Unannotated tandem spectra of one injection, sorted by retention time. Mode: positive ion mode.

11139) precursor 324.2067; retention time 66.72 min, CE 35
212.0436 4
268.1083 100

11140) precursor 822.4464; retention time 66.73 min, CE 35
446.2738 9
464.3528 14
480.2776 14
606.8408 9
608.3437 100
752.3922 37
770.4471 24
775.3763 25
779.3575 9
805.4243 16

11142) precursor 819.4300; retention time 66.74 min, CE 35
271.2097 6
406.2867 7
414.3429 9
523.3580 7
562.3962 7
639.6030 9
752.8224 8
759.4508 9
782.4380 7
801.2540 100

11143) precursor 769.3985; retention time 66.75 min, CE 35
311.3816 10
374.0637 16
539.0924 15
557.2881 15
608.3693 20
726.2976 32
734.5869 25
738.4034 26
752.2643 100
753.4769 22

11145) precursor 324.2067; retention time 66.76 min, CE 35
212.1185 3
268.0937 100

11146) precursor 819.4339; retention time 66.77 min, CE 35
545.3870 7
558.9193 7
573.2119 7
660.9097 7
689.6674 8
707.0018 9
749.5195 11
798.0211 7
800.6073 28
801.2816 100

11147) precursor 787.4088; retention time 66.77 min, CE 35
287.0544 100
329.2304 21
485.4379 17
513.4682 29
607.3974 18
625.0845 37
651.1548 40
653.1834 21
657.1110 20
769.1315 24

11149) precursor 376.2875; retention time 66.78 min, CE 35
139.0890 14
182.2249 14
214.0930 13
242.2766 17
313.0972 27
332.9486 20
340.8928 82
348.4107 37
358.2157 100
358.9795 52

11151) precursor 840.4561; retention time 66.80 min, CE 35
457.7048 28
472.9606 37
577.2169 36
611.7485 30
616.4315 24
676.1375 38
747.7357 46
759.4270 97
822.0267 100
823.1511 73

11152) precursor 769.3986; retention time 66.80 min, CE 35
270.2520 27
284.9421 21
445.3576 29
590.4706 23
608.4644 64
662.3533 21
734.3148 41
742.8755 27
752.4048 100
759.4218 48

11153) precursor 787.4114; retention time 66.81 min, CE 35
287.1222 100
446.8875 12
467.2673 16
513.1857 17
655.4855 15
697.3002 30
741.0618 13
758.0097 15
769.0793 25
769.6913 13

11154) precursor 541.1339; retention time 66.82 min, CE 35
211.0462 22
229.2415 26
230.9378 28
255.1423 100
273.2204 41
315.1169 32
359.1964 26
377.1526 58
522.5173 29
523.3381 29

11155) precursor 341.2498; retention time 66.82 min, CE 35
109.0708 9
135.0879 3
149.0411 4
205.0918 2
247.2101 3
283.2265 12
299.1716 3
305.1271 4
313.1423 2
323.2322 100

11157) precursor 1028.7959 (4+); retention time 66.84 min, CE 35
411.4603 41
559.6881 41
664.0129 49
942.6826 47
950.7131 24
978.4597 92
1010.5413 71
1011.3362 100
1217.1121 100
1262.1239 39

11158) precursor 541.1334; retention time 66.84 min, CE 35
210.9782 18
212.9517 15
229.1367 32
230.9484 55
254.9304 100
273.1056 36
359.2786 26
377.1376 41
453.1831 11
523.2198 36

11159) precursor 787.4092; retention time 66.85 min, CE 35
271.0894 26
287.1830 100
403.2047 15
407.0894 17
566.2535 15
619.2057 16
647.6312 12
655.1730 28
737.3016 39
769.1354 13

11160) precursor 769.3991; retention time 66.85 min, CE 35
538.4103 16
567.5276 19
607.2391 15
608.2701 38
637.9500 16
682.2361 20
690.5158 21
734.2355 30
752.4396 100
756.4817 23

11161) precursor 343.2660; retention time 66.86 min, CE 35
307.3660 4
325.3736 100

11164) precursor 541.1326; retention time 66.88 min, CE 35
211.1256 22
229.0502 29
231.0865 53
255.1036 82
273.0810 38
315.1219 23
377.1494 100
425.2458 18
522.4393 31
523.3676 45

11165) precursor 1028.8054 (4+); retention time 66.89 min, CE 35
627.3677 41
668.7985 39
775.1239 82
788.6772 38
882.7532 23
883.3765 19
982.5552 58
1008.8074 50
1010.3137 30
1282.5813 100

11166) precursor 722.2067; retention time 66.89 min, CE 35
377.2426 17
437.3098 14
446.2235 14
541.0272 100
579.2963 15
633.4667 13
676.3253 24
700.7106 14
703.3987 19
704.3552 15

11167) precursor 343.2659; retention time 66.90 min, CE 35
247.1944 2
307.2274 4
325.1437 100

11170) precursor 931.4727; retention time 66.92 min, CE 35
647.3162 7
679.2697 12
751.3160 10
769.3351 100
793.3491 4
811.2546 2
877.3483 4
895.4609 5
913.4056 3

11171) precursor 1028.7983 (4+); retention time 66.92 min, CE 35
888.9834 40
1010.6827 67
1167.7603 100
1169.0271 52
1191.2371 45
1243.5913 32
1262.0640 36
1311.7939 29
1319.8225 35
1387.2592 39

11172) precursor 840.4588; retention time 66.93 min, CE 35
263.2137 24
426.3055 30
541.3290 100
553.2432 58
676.5938 33
690.3298 41
736.5904 44
786.7357 33
811.7833 71
826.5613 24

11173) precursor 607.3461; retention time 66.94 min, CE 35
269.2316 8
271.1039 100
321.2504 11
339.2918 21
377.2607 16
395.2285 45
463.4072 20
475.1920 61
571.3059 22
589.4106 49

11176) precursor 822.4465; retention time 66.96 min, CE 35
445.5358 10
463.3990 46
570.7972 2
589.3688 3
592.3439 2
607.3143 100
624.7464 2
751.4366 14
769.0368 15
804.2626 4

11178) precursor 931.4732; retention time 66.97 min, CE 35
647.4593 8
679.3763 11
751.3681 9
769.2940 100
793.3926 4
877.3804 4
895.5342 4

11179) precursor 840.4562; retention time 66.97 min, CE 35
485.9444 39
541.3085 100
581.3992 42
607.3410 39
641.0036 71
754.1581 42
810.7455 89
811.6310 76
812.5414 59
826.8275 39

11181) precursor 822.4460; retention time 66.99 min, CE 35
427.3317 3
445.3403 16
463.2842 28
580.4384 2
589.4526 2
607.3761 100
751.5048 10
769.1058 12
803.7032 3
804.4318 3

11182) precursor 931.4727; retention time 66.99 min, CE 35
647.3893 6
679.4191 13
733.3331 2
751.3395 8
769.3022 100
793.4099 4
877.3611 4
895.3746 4
913.3087 2

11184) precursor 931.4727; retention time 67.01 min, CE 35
648.4560 6
679.6783 5
680.4227 10
752.3420 10
769.4803 24
770.3328 100
794.4480 4
878.4373 5
896.3860 6
914.2777 3

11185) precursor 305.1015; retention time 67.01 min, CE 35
203.0124 100
286.9795 3

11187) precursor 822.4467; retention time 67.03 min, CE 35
445.3959 22
463.3165 33
589.6209 5
606.7328 17
607.4039 100
704.0396 6
751.2382 14
768.8824 10
769.6178 5
804.4196 7

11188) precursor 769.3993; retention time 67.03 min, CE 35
285.2726 16
303.0504 12
463.3162 21
465.3643 11
607.3171 44
629.2179 13
679.3487 35
715.2780 25
733.1169 21
751.4255 100

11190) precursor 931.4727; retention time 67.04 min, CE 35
648.4730 6
679.3333 4
680.4750 14
752.4222 8
769.4177 21
770.4643 100
794.4249 3
860.5197 2
878.3793 6
896.4985 7

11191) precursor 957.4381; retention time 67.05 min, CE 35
673.2489 6
705.3948 5
777.4408 9
795.3597 100
819.3557 2
837.3474 4
903.2781 4
921.4001 6
939.2109 4

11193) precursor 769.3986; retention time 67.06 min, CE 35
413.2952 9
483.1287 12
589.3762 32
606.8638 12
607.4987 33
625.1309 13
679.3630 43
715.2468 10
733.5580 20
751.3585 100

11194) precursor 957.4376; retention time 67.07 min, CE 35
673.3544 6
705.4182 6
777.4092 12
795.2586 100
837.3549 3
903.3429 3
921.4245 5
939.3405 3

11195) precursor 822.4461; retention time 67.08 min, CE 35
446.3630 9
463.4280 15
464.2688 18
553.3560 10
607.3691 37
608.3070 100
661.2609 9
752.4859 17
770.0912 13
774.7589 7

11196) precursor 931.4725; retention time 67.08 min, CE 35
648.4224 4
679.4007 2
680.4124 10
734.4008 2
752.4266 5
769.4733 20
770.3454 100
794.4908 2
878.3056 5
896.3915 2

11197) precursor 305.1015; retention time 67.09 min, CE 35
202.9927 100

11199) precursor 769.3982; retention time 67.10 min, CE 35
435.1211 9
463.6549 11
571.3812 22
589.2476 14
604.8499 15
607.4344 36
625.3439 9
629.5238 12
733.0580 15
751.3126 100

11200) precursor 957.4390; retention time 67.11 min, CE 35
673.3714 7
705.4133 6
777.3992 13
794.6992 9
795.3670 100
837.3145 3
903.4902 4
921.4151 6
939.3087 3

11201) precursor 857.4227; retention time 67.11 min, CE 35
573.3499 3
605.5066 7
659.4856 2
677.3010 8
695.2884 100
803.4136 4
821.3935 4
839.2626 2

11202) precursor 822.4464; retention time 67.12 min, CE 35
446.1465 13
463.3080 20
464.1869 42
590.5093 22
607.9162 41
608.5212 100
630.4677 12
752.3961 18
774.5212 12
786.8655 11

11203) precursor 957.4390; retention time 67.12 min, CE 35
673.1851 2
674.2216 5
706.3970 5
777.6828 5
778.4100 8
795.4784 21
796.3144 100
904.2078 4
922.2955 8
940.4088 5

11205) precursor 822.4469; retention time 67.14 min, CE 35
277.2615 14
309.1258 15
463.4896 33
464.3533 58
607.3784 53
608.4537 100
752.1511 29
769.8300 17
774.9794 14
805.3847 40

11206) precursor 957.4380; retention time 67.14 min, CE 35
673.5052 2
674.4020 6
705.4832 3
706.4953 5
778.3872 12
795.5238 27
796.3051 100
838.2729 2
904.3198 3
922.3682 5

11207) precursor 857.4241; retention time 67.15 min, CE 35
573.3589 3
605.4012 12
659.4171 2
677.3485 8
695.2463 100
737.2957 2
803.2744 4
821.4207 4
839.2272 3

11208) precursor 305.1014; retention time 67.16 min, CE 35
202.9717 100

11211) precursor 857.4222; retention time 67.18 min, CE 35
571.4399 2
573.3566 4
605.4122 15
677.3133 7
695.3317 100
803.3149 4
821.4504 6
839.5330 2

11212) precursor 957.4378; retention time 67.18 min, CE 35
673.5164 3
674.3768 5
706.3902 5
777.3063 2
778.3824 15
795.2292 18
796.3837 100
904.5086 4
922.3441 6
940.3856 4

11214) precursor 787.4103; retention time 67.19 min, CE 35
271.2438 19
286.9066 100
322.9002 17
397.3528 36
624.3768 25
625.4475 30
732.8810 19
743.2623 39
750.8154 30
769.2434 70

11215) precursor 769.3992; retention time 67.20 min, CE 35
369.4256 12
512.0030 11
526.3542 9
541.9756 9
607.7713 17
608.4934 32
637.4230 10
651.0358 8
734.4570 16
752.2545 100

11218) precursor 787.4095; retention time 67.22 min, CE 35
287.1593 100
317.1610 27
567.0838 15
575.6760 15
605.4373 16
688.9966 19
698.2825 15
739.4201 29
743.3366 92
769.2676 26

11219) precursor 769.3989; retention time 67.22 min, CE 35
572.0905 16
572.7025 15
590.5193 22
606.4778 12
612.3632 14
614.6959 17
653.6069 12
724.3955 25
734.7310 21
752.4205 100

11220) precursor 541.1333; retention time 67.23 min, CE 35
237.0071 19
248.7745 23
353.0651 20
377.0150 22
403.4812 29
409.0157 23
437.1127 54
522.5362 32
523.2259 100
523.9944 25

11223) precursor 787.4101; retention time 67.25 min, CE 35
271.2275 25
287.0580 100
383.1968 10
639.0573 16
651.1943 28
689.0225 12
711.8347 10
723.0002 9
743.5023 33
769.3752 24

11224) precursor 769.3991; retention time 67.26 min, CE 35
377.2313 43
451.7972 100
463.0816 61
464.3154 37
573.0424 52
608.3531 59
621.0679 57
734.4027 63
737.8308 58
752.2364 80

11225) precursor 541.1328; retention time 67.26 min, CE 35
213.1743 18
293.2523 30
313.2708 19
377.2013 18
437.2444 23
481.2201 32
482.5211 23
494.9752 16
509.4329 16
523.3352 100

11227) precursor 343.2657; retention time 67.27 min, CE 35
307.3213 3
311.1043 2
314.3362 18
324.6619 26
325.3092 100

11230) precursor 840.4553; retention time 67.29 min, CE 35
322.8675 28
540.3522 40
541.6000 70
599.5436 36
639.6017 32
710.8950 28
783.0062 100
805.3585 27
810.5561 34
822.5080 41

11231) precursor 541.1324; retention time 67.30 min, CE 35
213.1669 21
269.2464 28
289.2587 25
365.2332 32
367.0875 34
411.0447 22
437.1261 79
483.4982 30
522.4538 74
523.3495 100

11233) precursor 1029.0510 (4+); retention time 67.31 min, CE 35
632.5372 81
660.7320 90
849.5577 73
860.3778 80
865.1450 77
876.7964 42
895.3604 100
950.5448 44
1008.4264 90
1040.1699 74

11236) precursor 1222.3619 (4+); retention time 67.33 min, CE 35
777.8833 21
877.9438 19
978.1498 19
1089.9858 100
1091.0626 23
1274.2510 31
1409.1541 18
1442.1388 19
1491.1931 76
1491.8728 33

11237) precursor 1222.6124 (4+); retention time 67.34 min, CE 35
878.0132 30
889.9801 33
989.9401 83
991.1318 43
1090.1611 83
1091.2939 20
1274.9048 31
1408.1488 33
1408.8237 28
1491.6636 100

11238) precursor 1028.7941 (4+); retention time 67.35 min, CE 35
519.3574 42
774.8815 28
852.9078 21
867.7251 39
888.5847 21
982.7941 37
1131.9746 20
1132.9559 100
1225.1262 20
1410.3529 20

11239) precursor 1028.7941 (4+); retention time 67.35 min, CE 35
781.2620 59
867.8209 53
895.2784 53
941.4587 65
967.6333 64
1076.5713 62
1133.2197 64
1198.4696 76
1205.3950 75
1338.4099 100

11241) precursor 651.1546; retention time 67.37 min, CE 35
271.0546 100
403.2021 2
433.1683 5
475.0628 3
519.0677 64
565.0308 6

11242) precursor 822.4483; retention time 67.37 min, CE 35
420.2639 7
426.4431 9
444.3535 10
445.4742 6
463.3264 53
607.4016 100
751.4908 16
768.8931 8
769.6160 6
778.3192 6

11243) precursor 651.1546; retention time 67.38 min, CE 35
271.0204 100
272.1873 80
313.1788 2
404.1832 2
434.0828 6
476.0710 4
519.0715 25
520.1121 86
564.9494 2
565.9794 7

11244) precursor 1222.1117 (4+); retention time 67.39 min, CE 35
560.9695 22
766.1660 45
878.0367 23
978.0475 44
990.1799 36
1089.9822 100
1225.4447 35
1435.4268 21
1441.9650 18
1491.3127 38

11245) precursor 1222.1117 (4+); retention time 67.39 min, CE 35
878.1176 31
978.0300 15
990.5505 45
1090.0051 100
1091.0186 26
1113.6163 17
1190.8361 18
1274.6851 37
1479.9391 18
1491.2061 82

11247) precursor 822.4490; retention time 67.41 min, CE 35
312.2499 6
328.2228 6
334.2784 6
335.3107 9
354.2313 9
445.4198 18
463.3869 62
607.3330 100
751.4272 16
789.6569 6

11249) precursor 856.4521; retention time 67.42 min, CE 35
406.0853 90
497.5483 53
549.2181 56
572.6437 43
641.1474 59
675.3758 100
754.9909 55
756.8695 79
820.8004 63
838.8533 87

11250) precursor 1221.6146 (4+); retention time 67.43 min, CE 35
990.0455 41
1064.4023 21
1090.0396 38
1176.3738 36
1275.2819 18
1408.6793 70
1442.1571 25
1446.3271 18
1486.0428 88
1491.9670 100

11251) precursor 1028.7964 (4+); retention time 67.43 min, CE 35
551.9447 31
737.4426 27
887.9645 33
930.5557 24
952.4248 26
981.9805 76
1010.5376 100
1168.0605 75
1206.6892 50
1523.5920 26

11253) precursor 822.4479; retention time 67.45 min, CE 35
365.3465 7
445.0369 7
462.2734 8
463.3790 45
571.3621 6
607.2874 100
751.3050 7
768.3618 9
769.2728 8
804.2205 10

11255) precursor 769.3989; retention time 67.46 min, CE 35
267.2407 18
321.3195 21
367.2579 17
463.3805 37
589.3448 33
607.4804 71
635.3104 16
715.5778 27
733.3178 27
751.5334 100

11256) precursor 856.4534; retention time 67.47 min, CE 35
352.8598 74
497.6707 29
513.9872 47
623.5321 38
652.1129 53
680.6280 48
694.4081 64
702.4012 60
736.0942 27
821.0732 100

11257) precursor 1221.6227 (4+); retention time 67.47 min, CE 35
777.9624 31
878.1393 31
990.0394 36
1089.9194 100
1090.9637 43
1274.8851 20
1408.1469 25
1441.8690 26
1485.5750 43
1491.5710 93

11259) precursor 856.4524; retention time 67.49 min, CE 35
353.2060 41
573.2416 61
605.3221 75
615.9600 35
694.7467 61
700.2097 43
775.9296 47
796.6014 77
810.3824 100
840.3996 45

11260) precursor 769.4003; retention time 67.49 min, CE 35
254.3110 20
369.2628 24
463.1824 27
529.3274 20
539.4703 19
607.3214 28
639.3303 20
671.2499 19
750.4690 31
751.4179 100

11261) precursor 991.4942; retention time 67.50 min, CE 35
663.4224 6
681.4081 41
699.2615 13
793.3385 4
811.4581 12
829.3248 100
843.3800 9
861.2794 10
915.4268 3
973.4528 5

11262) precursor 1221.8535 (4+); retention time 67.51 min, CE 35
878.1547 16
977.9021 17
989.9680 49
1086.6567 29
1090.0470 49
1091.1489 31
1263.1118 18
1408.1766 19
1442.0128 30
1491.5924 100

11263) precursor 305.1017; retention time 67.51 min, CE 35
202.9831 100
287.0917 3

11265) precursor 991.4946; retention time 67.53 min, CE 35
663.5032 6
681.4019 46
699.3439 14
753.5232 3
793.4124 3
811.3817 9
829.3130 100
843.2081 7
861.3445 6
973.1604 5

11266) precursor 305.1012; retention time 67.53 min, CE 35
202.9968 100
287.2471 2

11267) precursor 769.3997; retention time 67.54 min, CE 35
371.0327 12
433.3932 17
463.1818 15
499.5142 14
543.5101 9
555.0590 12
589.3395 19
607.4203 32
743.3717 14
751.3047 100

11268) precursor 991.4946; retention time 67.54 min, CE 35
664.2985 4
681.4011 20
682.4906 57
700.3828 10
812.2898 18
829.4962 22
830.4231 100
844.2729 12
862.3177 10
974.4232 7

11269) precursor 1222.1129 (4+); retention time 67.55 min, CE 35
877.9315 27
889.9738 22
977.9519 41
990.0552 68
1089.8812 73
1090.9484 27
1142.5988 35
1180.0708 21
1407.9520 22
1490.9600 100

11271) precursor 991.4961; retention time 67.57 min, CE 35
663.4609 6
681.3585 44
699.2808 13
793.4812 2
811.4525 12
829.4030 100
843.2572 8
861.2180 7
915.3965 3
973.4868 5

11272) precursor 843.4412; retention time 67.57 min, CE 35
559.4952 6
591.3520 19
663.4336 8
681.3188 100
753.4342 2
789.3182 8
807.4420 5
825.3066 3

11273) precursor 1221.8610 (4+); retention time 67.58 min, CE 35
990.0753 18
1063.6406 8
1090.0786 29
1114.7102 9
1140.8594 11
1268.8420 18
1274.8845 11
1408.2836 9
1485.7821 10
1491.5892 100

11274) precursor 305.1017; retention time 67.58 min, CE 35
202.9944 100
287.1455 2

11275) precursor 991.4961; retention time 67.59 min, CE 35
681.4327 14
682.4520 36
700.2327 8
754.4120 5
812.4462 11
829.2524 16
830.3878 100
844.4703 7
862.1525 7
974.4171 9

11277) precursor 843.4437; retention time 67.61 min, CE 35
559.3469 7
591.4105 25
663.4336 7
681.3090 100
705.3641 2
753.3646 4
789.4277 7
807.4297 7
825.3018 2

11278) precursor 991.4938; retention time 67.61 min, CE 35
681.5569 27
682.4854 57
699.3557 10
700.3735 14
812.0699 18
829.8379 60
830.5144 100
844.3196 10
862.3450 7
974.4902 10

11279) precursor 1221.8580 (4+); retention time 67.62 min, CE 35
889.9161 22
977.8737 62
989.9961 77
1090.0671 100
1230.1306 25
1268.0825 21
1274.2163 22
1275.2615 20
1407.3787 38
1490.8192 79

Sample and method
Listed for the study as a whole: Petroselinum crispum, blank sample
Acquired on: LTQ-FT (Thermo Fisher Scientific)
Sample: treatment: greenhouse grown, 15N labeled; cultivar: Paramount; organism: Petroselinum crispum; tissue: shoot
Study: LC-MS analysis of parsley
